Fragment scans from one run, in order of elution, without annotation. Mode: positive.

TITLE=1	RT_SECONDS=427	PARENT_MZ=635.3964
635.396:1000,
599.388:561,
599.889:402,
301.135:172,
600.388:170,
291.232:111,
131.069:98,
447.262:67,
602.447:59,
145.104:59,
415.303:58,
327.246:57,
158.964:56,
411.179:56,
306.170:56,
248.159:55,
273.990:55,
152.141:54
$$$$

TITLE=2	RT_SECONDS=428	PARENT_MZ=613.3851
613.385:1000,
577.372:280,
577.874:269,
578.376:104,
131.069:69,
578.882:55,
319.228:46,
340.281:45,
336.121:44,
327.177:41,
79.033:40,
576.529:40,
173.083:38,
579.376:37,
611.368:37,
459.830:36,
84.082:34,
117.090:34
$$$$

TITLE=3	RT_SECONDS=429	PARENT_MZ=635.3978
635.397:1000,
599.386:472,
599.884:157,
600.393:127,
277.217:95,
341.199:73,
570.359:72,
389.332:63,
209.097:63,
339.218:63,
131.070:61,
479.004:60,
448.813:59,
495.308:57,
606.390:57,
483.234:57,
484.760:56,
576.357:56
$$$$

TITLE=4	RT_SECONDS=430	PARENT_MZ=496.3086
496.311:1000,
155.010:266,
339.221:225,
357.234:202,
321.207:190,
331.180:176,
315.207:154,
460.807:154,
156.995:145,
477.291:121,
429.306:113,
201.127:108,
340.215:105,
158.113:102,
312.277:98,
368.160:98,
222.008:97,
339.056:96
$$$$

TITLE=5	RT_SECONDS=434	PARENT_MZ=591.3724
591.370:1000,
562.379:80,
289.123:47,
562.869:44,
104.044:42,
151.076:41,
103.042:40,
269.153:39,
555.852:38,
556.368:36,
313.216:34,
589.366:34,
199.191:33,
301.137:33,
123.085:31,
446.866:31,
115.078:30,
563.643:30
$$$$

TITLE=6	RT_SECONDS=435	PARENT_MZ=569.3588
569.358:1000,
540.356:56,
303.139:49,
313.195:31,
117.089:29,
301.140:28,
540.849:25,
346.273:25,
419.224:23,
191.112:22,
477.265:22,
121.102:22,
133.104:22,
534.849:22,
272.189:21,
293.168:21,
361.184:20,
535.316:20
$$$$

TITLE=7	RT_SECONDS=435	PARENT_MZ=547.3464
547.345:1000,
518.344:70,
317.153:40,
511.821:37,
511.337:35,
357.230:31,
426.109:27,
113.058:27,
357.181:25,
491.277:25,
149.015:24,
545.357:24,
99.079:23,
157.105:23,
531.524:23,
125.129:23,
405.175:23,
199.025:22
$$$$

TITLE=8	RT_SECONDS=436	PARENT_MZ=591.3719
591.372:1000,
562.358:92,
455.329:59,
265.138:48,
463.247:47,
555.850:46,
464.257:43,
562.875:43,
301.144:38,
117.094:36,
323.202:36,
321.237:35,
101.112:33,
320.936:33,
357.236:33,
151.070:32,
425.883:32,
555.355:32
$$$$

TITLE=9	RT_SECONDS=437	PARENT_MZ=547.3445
547.343:1000,
518.336:73,
433.238:47,
518.845:42,
293.160:33,
346.280:33,
86.097:30,
233.173:30,
345.226:29,
363.286:29,
186.127:27,
511.328:27,
240.170:27,
352.877:26,
375.193:26,
511.837:26,
227.102:26,
371.248:25
$$$$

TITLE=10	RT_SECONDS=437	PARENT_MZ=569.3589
569.358:1000,
533.346:90,
301.137:83,
540.357:75,
540.844:63,
541.358:52,
275.213:51,
519.670:51,
410.883:46,
541.891:43,
527.512:42,
128.954:41,
223.129:41,
315.790:40,
198.117:40,
199.103:39,
363.419:38,
383.965:38
$$$$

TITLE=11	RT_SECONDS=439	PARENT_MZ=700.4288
612.412:1000,
612.915:687,
613.415:406,
700.431:141,
613.917:116,
613.504:107,
698.420:91,
447.288:72,
611.390:61,
675.400:56,
611.880:52,
557.622:50,
554.427:50,
613.227:48,
413.236:43,
697.433:43,
610.485:41,
275.170:41
$$$$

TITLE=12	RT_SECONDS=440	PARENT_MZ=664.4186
664.419:1000,
628.407:457,
628.909:152,
629.401:90,
629.921:80,
201.092:55,
365.235:55,
599.289:55,
630.421:55,
624.783:55,
327.186:51,
628.496:51,
104.080:50,
198.081:50,
131.070:48,
628.535:47,
662.230:47,
231.095:46
$$$$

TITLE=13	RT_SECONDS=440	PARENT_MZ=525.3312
525.331:1000,
482.366:172,
496.827:128,
481.364:96,
496.326:73,
522.370:70,
522.303:67,
399.872:61,
319.204:58,
188.099:57,
299.153:56,
389.245:55,
490.309:53,
162.952:53,
187.029:53,
332.717:53,
273.138:51,
486.294:51
$$$$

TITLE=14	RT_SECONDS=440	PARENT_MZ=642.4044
642.404:1000,
606.894:369,
606.392:354,
639.418:81,
607.398:62,
607.890:54,
601.369:50,
115.080:42,
339.216:42,
131.068:41,
571.219:39,
141.130:36,
177.115:36,
576.505:36,
472.146:34,
202.085:34,
321.207:34,
321.235:33
$$$$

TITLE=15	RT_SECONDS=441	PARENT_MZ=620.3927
620.391:1000,
540.006:785,
584.377:493,
321.238:333,
584.883:299,
558.017:275,
477.989:229,
475.995:213,
393.969:187,
455.989:136,
541.007:132,
415.972:124,
413.979:122,
585.384:118,
289.946:99,
353.958:98,
297.240:96,
540.060:94
$$$$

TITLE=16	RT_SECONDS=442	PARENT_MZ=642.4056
642.403:1000,
606.396:333,
343.220:308,
606.891:262,
321.235:184,
607.399:148,
346.271:148,
131.070:129,
347.273:93,
344.224:81,
640.412:81,
377.217:79,
345.228:78,
469.363:78,
613.889:69,
117.096:66,
97.074:56,
606.126:56
$$$$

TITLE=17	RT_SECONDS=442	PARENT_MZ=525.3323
525.331:1000,
496.329:89,
191.060:81,
262.919:79,
117.056:77,
483.373:77,
337.209:73,
481.366:71,
496.825:70,
520.318:62,
139.071:56,
483.138:55,
184.071:54,
107.088:53,
504.983:53,
116.073:51,
495.194:51,
432.910:47
$$$$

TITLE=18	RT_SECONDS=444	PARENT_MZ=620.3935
620.392:1000,
540.005:467,
558.016:299,
584.380:275,
584.885:265,
455.986:224,
413.976:199,
477.991:190,
321.242:179,
393.970:177,
353.200:163,
475.992:129,
541.016:121,
248.915:114,
125.991:112,
331.952:98,
248.979:97,
457.989:92
$$$$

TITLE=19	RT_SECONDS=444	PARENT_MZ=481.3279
481.328:1000,
343.217:352,
355.217:212,
479.325:202,
345.236:200,
113.062:178,
344.234:156,
261.120:148,
338.915:146,
288.163:144,
366.229:144,
111.117:136,
227.099:136,
245.153:136,
377.210:136,
432.423:136,
191.100:134,
334.703:134
$$$$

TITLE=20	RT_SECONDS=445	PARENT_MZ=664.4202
664.420:1000,
662.399:497,
628.401:108,
635.407:93,
635.916:55,
377.177:44,
628.916:44,
336.176:42,
604.389:42,
316.193:41,
549.312:41,
639.383:41,
343.218:40,
99.082:37,
458.317:36,
394.883:36,
259.155:35,
354.200:35
$$$$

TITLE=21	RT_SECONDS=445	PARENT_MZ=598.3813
598.378:1000,
562.871:174,
562.370:98,
311.258:48,
563.368:40,
309.241:33,
431.019:30,
285.004:29,
321.240:29,
176.138:28,
117.094:28,
490.085:28,
108.083:27,
504.809:27,
216.170:26,
457.519:26,
562.440:25,
595.391:25
$$$$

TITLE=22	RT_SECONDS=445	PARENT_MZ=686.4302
686.432:1000,
133.086:61,
233.176:56,
650.425:56,
650.386:53,
684.432:52,
657.934:48,
137.058:44,
683.445:41,
494.880:40,
195.124:39,
576.897:37,
496.465:36,
654.384:36,
222.118:36,
345.145:36,
197.145:35,
467.828:35
$$$$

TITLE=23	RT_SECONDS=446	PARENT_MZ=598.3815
598.379:1000,
569.870:88,
309.242:87,
562.370:77,
562.871:52,
301.138:47,
313.213:45,
117.090:43,
321.243:43,
297.247:42,
303.144:40,
569.370:39,
300.265:37,
595.432:37,
251.156:34,
543.373:34,
419.219:32,
131.071:31
$$$$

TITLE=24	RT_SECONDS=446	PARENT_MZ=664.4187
664.418:1000,
662.402:113,
635.410:66,
635.910:39,
117.097:38,
346.276:36,
103.036:35,
337.200:35,
357.230:35,
636.904:34,
493.261:33,
628.406:32,
94.067:31,
644.323:30,
602.727:29,
435.292:28,
159.140:27,
181.087:27
$$$$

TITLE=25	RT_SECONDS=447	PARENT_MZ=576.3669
576.366:1000,
540.356:115,
301.139:107,
540.858:100,
541.352:57,
335.213:51,
322.268:47,
302.771:42,
117.073:39,
347.176:38,
522.002:38,
214.091:37,
119.071:37,
384.188:36,
459.826:36,
237.078:36,
547.363:36,
129.874:35
$$$$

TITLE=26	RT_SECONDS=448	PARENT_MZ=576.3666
576.365:1000,
540.354:96,
547.364:63,
301.142:59,
540.849:48,
547.860:46,
518.664:45,
103.044:36,
548.359:36,
123.116:32,
375.195:31,
248.949:30,
516.322:30,
495.836:29,
177.028:28,
186.127:27,
87.043:27,
343.225:27
$$$$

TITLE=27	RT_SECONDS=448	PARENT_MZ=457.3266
457.330:1000,
165.092:245,
455.337:221,
295.184:132,
337.207:132,
149.097:130,
321.275:130,
137.095:127,
189.128:125,
138.046:123,
294.826:123,
151.072:122,
315.196:122,
177.094:120,
392.863:120,
352.217:118,
237.126:117,
339.756:117
$$$$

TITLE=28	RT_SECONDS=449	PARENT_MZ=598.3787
598.378:1000,
569.372:70,
562.876:47,
361.184:43,
303.138:37,
301.136:33,
569.869:33,
117.089:32,
99.082:29,
570.376:28,
595.447:25,
419.231:24,
304.142:22,
562.375:21,
477.268:21,
300.892:19,
532.801:18,
541.687:17
$$$$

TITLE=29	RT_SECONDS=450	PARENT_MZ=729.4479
641.431:1000,
641.935:601,
642.434:252,
729.451:100,
642.936:82,
643.443:55,
447.280:45,
640.931:37,
643.914:36,
215.163:35,
727.492:34,
117.094:33,
648.735:32,
108.087:31,
640.312:30,
431.162:29,
144.088:28,
642.742:28
$$$$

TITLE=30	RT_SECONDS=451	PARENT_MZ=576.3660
576.366:1000,
547.362:84,
433.240:53,
301.137:37,
217.193:34,
317.155:31,
133.102:27,
548.362:26,
375.194:26,
547.859:23,
516.341:23,
95.090:22,
540.350:21,
276.063:20,
375.225:19,
343.224:18,
316.861:18,
518.651:18
$$$$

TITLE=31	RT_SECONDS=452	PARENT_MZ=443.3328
443.333:1000,
149.096:142,
131.085:140,
145.105:138,
175.146:133,
338.204:123,
121.106:91,
152.060:86,
178.048:84,
123.041:83,
143.118:78,
223.911:78,
299.906:77,
91.053:76,
137.102:76,
229.159:74,
341.219:74,
385.275:73
$$$$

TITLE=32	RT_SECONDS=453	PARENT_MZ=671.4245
671.424:1000,
635.408:319,
635.914:200,
668.409:117,
636.418:113,
131.071:70,
279.227:67,
327.174:59,
307.141:50,
197.117:48,
669.434:46,
420.240:45,
144.078:44,
173.129:43,
223.123:43,
667.413:43,
616.211:41,
420.815:41
$$$$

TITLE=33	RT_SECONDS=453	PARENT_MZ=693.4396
693.439:1000,
657.926:226,
657.432:218,
658.442:173,
570.364:88,
545.631:80,
259.145:68,
159.140:68,
691.429:66,
166.085:63,
633.409:63,
173.077:61,
191.090:60,
683.363:60,
99.078:60,
183.102:60,
289.156:60,
689.415:60
$$$$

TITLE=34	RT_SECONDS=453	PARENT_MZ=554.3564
554.351:1000,
525.346:140,
525.848:104,
331.171:66,
507.349:65,
301.139:64,
551.316:58,
496.344:57,
318.232:56,
253.113:54,
226.952:54,
325.212:54,
247.111:51,
177.131:51,
304.138:50,
392.480:49,
133.083:49,
307.134:49
$$$$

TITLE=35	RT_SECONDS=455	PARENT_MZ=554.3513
554.351:1000,
525.349:91,
331.167:63,
527.338:51,
487.364:47,
149.060:45,
222.900:45,
251.146:44,
525.844:44,
371.202:42,
337.206:41,
248.049:40,
273.154:39,
494.984:39,
331.695:38,
495.344:38,
330.226:37,
389.213:37
$$$$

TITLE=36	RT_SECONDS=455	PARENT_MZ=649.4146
649.412:1000,
613.399:503,
613.905:308,
614.403:113,
647.434:83,
569.192:81,
131.072:70,
280.907:67,
592.026:64,
251.086:59,
628.391:56,
563.354:52,
344.226:51,
494.376:51,
504.295:51,
645.893:51,
276.166:49,
369.091:48
$$$$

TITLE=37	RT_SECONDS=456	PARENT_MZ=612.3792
612.374:1000,
576.365:602,
576.863:391,
577.374:145,
131.074:126,
577.867:120,
479.305:111,
433.233:96,
311.256:91,
309.243:86,
375.197:73,
301.137:71,
274.023:69,
103.076:68,
550.855:67,
180.075:66,
296.131:66,
222.061:65
$$$$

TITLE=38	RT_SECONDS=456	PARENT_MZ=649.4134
649.412:1000,
613.402:235,
613.902:157,
614.401:139,
131.073:78,
517.286:57,
620.527:56,
313.163:55,
248.140:53,
337.104:53,
115.081:51,
299.249:50,
584.403:50,
280.231:49,
317.206:49,
424.248:49,
246.153:47,
277.217:47
$$$$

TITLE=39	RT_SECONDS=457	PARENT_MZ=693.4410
693.436:1000,
664.444:41,
117.092:36,
175.128:34,
301.140:34,
664.956:32,
484.953:31,
691.447:30,
90.985:29,
477.987:29,
657.432:29,
264.158:28,
475.959:28,
123.831:27,
659.448:27,
292.180:26,
665.438:26,
254.859:26
$$$$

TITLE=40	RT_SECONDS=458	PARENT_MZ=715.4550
715.450:1000,
712.434:68,
371.242:63,
686.942:62,
117.090:50,
679.394:42,
306.276:40,
461.259:37,
462.280:37,
660.761:35,
687.456:33,
103.037:33,
147.117:33,
563.147:32,
693.823:31,
653.199:30,
331.239:29,
682.906:29
$$$$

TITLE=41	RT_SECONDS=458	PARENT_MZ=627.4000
627.400:1000,
591.385:89,
624.383:72,
592.394:68,
301.144:66,
598.398:66,
117.090:62,
336.265:61,
591.880:56,
288.927:54,
567.357:53,
624.027:53,
348.286:52,
131.066:46,
361.184:43,
103.077:42,
335.257:41,
163.147:38
$$$$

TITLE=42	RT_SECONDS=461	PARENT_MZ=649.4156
649.413:1000,
620.410:56,
591.716:28,
613.413:26,
620.915:25,
335.257:23,
621.414:23,
335.187:22,
348.286:20,
647.483:19,
647.415:18,
322.202:16,
463.246:15,
591.388:15,
347.168:15,
321.234:14,
405.206:14,
99.088:14
$$$$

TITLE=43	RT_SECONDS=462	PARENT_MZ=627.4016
627.399:1000,
598.397:51,
624.046:27,
331.216:19,
361.187:19,
303.146:18,
301.138:18,
477.265:16,
598.892:16,
572.046:15,
348.282:15,
323.194:14,
209.099:13,
599.908:13,
117.088:12,
108.086:12,
624.378:11,
371.245:11
$$$$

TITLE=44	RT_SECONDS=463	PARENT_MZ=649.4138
649.413:1000,
620.910:66,
335.252:43,
620.412:34,
591.381:29,
165.089:27,
389.254:23,
109.077:23,
289.121:23,
613.397:23,
323.194:22,
389.744:22,
539.584:22,
364.997:21,
321.196:21,
410.194:20,
647.467:20,
103.083:20
$$$$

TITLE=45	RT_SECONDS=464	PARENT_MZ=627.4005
627.399:1000,
598.398:53,
598.904:37,
599.403:36,
103.042:34,
117.091:32,
361.184:30,
591.390:27,
624.027:25,
535.318:24,
477.266:23,
318.186:22,
157.137:22,
213.129:22,
567.202:21,
518.062:21,
536.303:21,
146.066:20
$$$$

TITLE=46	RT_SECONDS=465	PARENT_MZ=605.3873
605.388:1000,
547.686:56,
433.241:40,
576.386:36,
301.142:35,
331.223:34,
548.023:33,
576.889:32,
165.090:25,
103.038:24,
83.086:23,
561.469:23,
117.095:22,
259.100:22,
112.052:21,
159.090:21,
375.198:21,
309.113:20
$$$$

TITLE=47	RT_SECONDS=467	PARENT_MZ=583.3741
583.373:1000,
554.872:112,
554.366:78,
528.682:54,
528.340:51,
301.137:46,
97.066:42,
504.590:41,
360.865:39,
115.074:38,
581.821:38,
577.728:36,
576.472:35,
172.116:34,
353.102:34,
558.980:34,
157.127:33,
307.141:32
$$$$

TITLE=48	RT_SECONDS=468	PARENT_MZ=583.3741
583.374:1000,
554.372:107,
331.175:67,
528.348:50,
554.873:50,
447.250:47,
555.370:45,
389.215:43,
273.169:37,
580.342:35,
133.092:31,
410.254:30,
553.171:30,
156.040:29,
303.882:29,
87.044:29,
385.279:28,
387.146:28
$$$$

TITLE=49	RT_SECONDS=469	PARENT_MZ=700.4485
700.446:1000,
175.133:67,
108.087:61,
373.234:53,
664.430:53,
664.933:52,
103.041:41,
672.444:40,
233.173:39,
665.429:38,
226.951:38,
117.091:36,
211.987:36,
488.782:35,
90.977:34,
429.266:34,
665.952:33,
361.186:33
$$$$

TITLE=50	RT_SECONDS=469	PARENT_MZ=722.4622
722.459:1000,
686.457:67,
693.455:46,
108.085:43,
694.452:43,
319.132:40,
505.144:35,
217.194:35,
323.203:35,
435.217:34,
563.387:32,
609.340:32,
350.227:31,
683.437:31,
103.055:31,
664.768:30,
117.093:29,
720.402:29
$$$$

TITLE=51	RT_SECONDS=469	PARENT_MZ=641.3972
641.395:1000,
605.385:512,
605.887:422,
131.071:359,
576.376:221,
331.221:139,
576.879:124,
638.896:110,
639.410:99,
197.122:98,
606.392:97,
318.164:96,
612.882:91,
343.218:80,
117.088:71,
103.038:70,
241.042:70,
185.019:69
$$$$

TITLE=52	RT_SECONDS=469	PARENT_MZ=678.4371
678.434:1000,
642.417:133,
643.423:131,
649.431:124,
642.932:107,
429.274:70,
79.064:57,
661.778:56,
643.924:54,
301.107:53,
196.111:50,
570.241:49,
148.931:46,
313.199:45,
191.104:44,
378.341:43,
662.827:43,
211.030:42
$$$$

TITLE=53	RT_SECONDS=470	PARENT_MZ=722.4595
722.457:1000,
693.958:46,
693.453:45,
435.215:41,
87.042:30,
377.184:27,
493.253:26,
686.424:25,
667.399:23,
117.092:22,
149.062:22,
151.113:21,
175.128:21,
719.471:21,
233.175:20,
108.083:20,
704.082:20,
392.981:19
$$$$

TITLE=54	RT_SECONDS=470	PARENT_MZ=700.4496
700.446:1000,
671.443:51,
117.091:46,
108.084:36,
175.132:31,
664.422:28,
233.172:26,
389.246:26,
671.934:25,
99.080:24,
373.230:24,
525.810:22,
241.200:22,
187.124:21,
333.143:21,
671.504:21,
688.106:21,
487.337:20
$$$$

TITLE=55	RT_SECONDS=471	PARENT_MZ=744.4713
744.474:1000,
741.438:57,
715.473:55,
117.090:46,
389.263:46,
653.342:41,
165.131:35,
715.968:35,
537.294:34,
468.890:34,
121.088:32,
479.254:32,
437.187:32,
709.001:31,
249.184:31,
429.233:30,
99.089:29,
130.101:29
$$$$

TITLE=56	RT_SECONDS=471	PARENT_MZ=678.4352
678.432:1000,
642.424:51,
157.124:48,
108.089:45,
117.093:40,
642.924:37,
175.130:31,
649.433:29,
675.399:29,
233.176:27,
255.157:26,
649.917:23,
87.046:23,
606.748:22,
550.215:22,
567.287:21,
643.431:18,
253.148:17
$$$$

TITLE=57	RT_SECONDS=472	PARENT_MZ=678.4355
678.434:1000,
351.249:42,
175.136:40,
649.928:35,
649.435:27,
87.042:25,
642.937:22,
405.199:21,
675.419:18,
447.293:17,
117.089:16,
464.248:16,
281.687:16,
340.247:15,
347.168:15,
289.151:15,
642.428:15,
374.234:15
$$$$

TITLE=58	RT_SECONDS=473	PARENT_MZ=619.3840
619.384:1000,
540.005:813,
558.015:312,
583.373:297,
583.875:289,
477.991:279,
413.975:231,
331.952:215,
245.937:182,
455.986:152,
590.376:146,
584.377:140,
291.935:132,
475.989:127,
290.924:124,
289.943:116,
393.969:115,
131.074:108
$$$$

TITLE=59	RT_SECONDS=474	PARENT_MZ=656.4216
656.421:1000,
627.920:47,
627.420:44,
117.090:32,
108.087:31,
361.189:19,
596.408:16,
103.038:15,
505.320:15,
448.292:15,
378.332:14,
618.330:13,
331.226:13,
626.941:12,
596.054:12,
429.268:11,
447.287:11,
303.135:11
$$$$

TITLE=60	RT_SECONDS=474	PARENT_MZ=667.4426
405.211:1000,
463.250:961,
347.167:882,
665.402:860,
664.411:759,
521.296:746,
163.095:741,
637.379:733,
665.493:702,
117.090:698,
579.327:680,
131.073:614,
628.411:557,
664.904:557,
289.120:443,
406.224:430,
372.249:421,
603.402:421
$$$$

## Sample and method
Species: Mus musculus
Instrument: maXis
Run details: time: day after treatment: d14; treatment: drinking water only (control); treatment stage: Post-treatment; method: C18 reverse phase, positive ESI LC-MS/MS; material: feces
